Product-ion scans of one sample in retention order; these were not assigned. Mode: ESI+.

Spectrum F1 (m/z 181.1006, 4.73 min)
strong (>30%): 98.977 136.064 181.100
medium (5-30%): 70.067 72.082 86.098 116.073 116.988 120.083 169.079

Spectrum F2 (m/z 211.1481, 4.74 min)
strong (>30%): 70.067 136.064 181.100
medium (5-30%): 72.082 86.098 98.977 116.073 125.073 182.103 197.131

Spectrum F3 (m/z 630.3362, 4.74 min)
strong (>30%): 70.067
medium (5-30%): 84.083 86.099 110.074 120.083 129.105 136.078 229.159 244.133 247.115

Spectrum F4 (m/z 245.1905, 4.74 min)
strong (>30%): 70.067 86.098 136.064 181.100 229.158
medium (5-30%): 116.073 120.083 129.104 136.078 215.142

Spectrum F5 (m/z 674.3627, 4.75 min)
strong (>30%): 70.067
medium (5-30%): 84.083 86.098 110.074 129.105 136.078 147.079 233.133 244.133 247.115

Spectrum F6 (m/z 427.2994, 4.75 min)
strong (>30%): 70.067 229.158
medium (5-30%): 72.083 84.083 86.098 110.073 129.105 136.078 215.143 244.133

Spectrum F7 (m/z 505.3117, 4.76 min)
strong (>30%): 70.067
medium (5-30%): 72.083 84.083 86.098 110.074 120.083 129.105 136.078 229.159 244.133

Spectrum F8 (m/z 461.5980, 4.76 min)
strong (>30%): 70.067 229.158
medium (5-30%): 72.083 84.083 86.098 110.073 120.083 129.105 136.078 244.133

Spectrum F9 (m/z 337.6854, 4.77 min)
strong (>30%): 70.067 229.158
medium (5-30%): 72.083 84.083 86.098 110.073 129.104 136.064 136.078 215.142

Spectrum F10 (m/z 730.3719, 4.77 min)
strong (>30%): 70.067 244.134
medium (5-30%): 84.083 86.099 110.074 129.105 136.078 147.079 203.106 233.133

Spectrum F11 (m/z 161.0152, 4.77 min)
strong (>30%): 70.067 98.977
medium (5-30%): 72.082 86.098 116.072 116.988 120.083 130.067 136.064 136.078

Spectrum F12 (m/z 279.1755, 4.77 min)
strong (>30%): 70.067 86.098 136.064 229.158
medium (5-30%): 84.083 116.073 120.083 129.104 136.078 215.142

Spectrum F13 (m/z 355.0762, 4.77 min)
strong (>30%): 70.067 229.158
medium (5-30%): 72.083 84.083 86.098 110.073 129.104 136.078 215.142 244.133

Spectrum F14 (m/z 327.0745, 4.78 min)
strong (>30%): 70.067 86.098 229.158
medium (5-30%): 72.083 84.083 110.073 120.083 129.105 136.064 215.143

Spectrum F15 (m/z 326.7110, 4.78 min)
strong (>30%): 70.067 86.098 229.158
medium (5-30%): 72.083 84.083 110.073 120.083 129.104 136.064 215.142

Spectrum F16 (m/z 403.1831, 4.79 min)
strong (>30%): 70.067 229.158
medium (5-30%): 72.083 84.083 86.098 110.073 129.105 136.078 215.143 244.133

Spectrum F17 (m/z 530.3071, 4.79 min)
strong (>30%): 70.067 229.159
medium (5-30%): 72.083 84.083 86.098 110.073 120.083 129.105 136.078 244.133

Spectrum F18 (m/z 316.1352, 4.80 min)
strong (>30%): 70.067 86.098 229.158
medium (5-30%): 72.083 84.083 110.073 120.083 129.105 136.064 215.143

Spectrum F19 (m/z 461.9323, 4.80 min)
strong (>30%): 70.067 84.083 229.159
medium (5-30%): 72.083 86.098 110.074 120.083 129.105 136.078 244.133

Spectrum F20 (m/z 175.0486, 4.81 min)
strong (>30%): 70.067 86.098 98.977 116.988 169.079
medium (5-30%): 72.083 116.073 120.083 130.067 136.064

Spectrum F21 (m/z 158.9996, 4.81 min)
strong (>30%): 70.067 98.977
medium (5-30%): 72.082 86.098 116.073 116.988 120.083 129.104 130.067 136.064

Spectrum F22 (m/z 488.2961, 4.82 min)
strong (>30%): 70.067 84.083
medium (5-30%): 72.083 86.098 110.074 120.083 129.105 136.078 229.159 244.133

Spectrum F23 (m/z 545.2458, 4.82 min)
strong (>30%): 70.067
medium (5-30%): 72.083 84.083 86.098 110.074 129.105 136.078 147.079 229.159 244.133

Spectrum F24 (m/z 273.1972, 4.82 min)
strong (>30%): 70.067 86.098 181.100 215.142 229.158
medium (5-30%): 84.083 116.073 120.083 129.104 136.064

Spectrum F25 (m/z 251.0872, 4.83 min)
strong (>30%): 70.067 86.098 181.100 229.158
medium (5-30%): 72.083 84.083 116.073 129.104 136.064 215.142

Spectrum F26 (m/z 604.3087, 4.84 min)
strong (>30%): 70.067
medium (5-30%): 84.083 86.099 110.074 120.083 129.105 136.078 147.079 229.159 244.133

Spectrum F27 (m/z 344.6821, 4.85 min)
strong (>30%): 70.067 84.083 229.158
medium (5-30%): 72.083 86.098 110.073 120.083 129.105 215.143 244.133

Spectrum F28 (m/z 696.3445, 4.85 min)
strong (>30%): 70.067 244.134
medium (5-30%): 84.083 86.099 110.074 129.105 136.078 147.079 203.106 233.133

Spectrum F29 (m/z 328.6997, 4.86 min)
strong (>30%): 70.067 84.083 86.098 229.158
medium (5-30%): 72.083 110.073 120.083 129.104 215.142 244.133

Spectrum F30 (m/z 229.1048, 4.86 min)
strong (>30%): 70.067 86.098 181.100
medium (5-30%): 72.083 84.083 116.073 120.083 129.105 211.148 215.143

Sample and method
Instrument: Q Exactive
Preparation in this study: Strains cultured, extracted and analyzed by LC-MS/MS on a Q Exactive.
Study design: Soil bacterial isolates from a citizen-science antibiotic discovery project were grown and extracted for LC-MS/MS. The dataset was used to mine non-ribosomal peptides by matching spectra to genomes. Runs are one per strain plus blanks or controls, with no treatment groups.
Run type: pooled QC
Data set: Tiny Earth JGI strains Batch 1
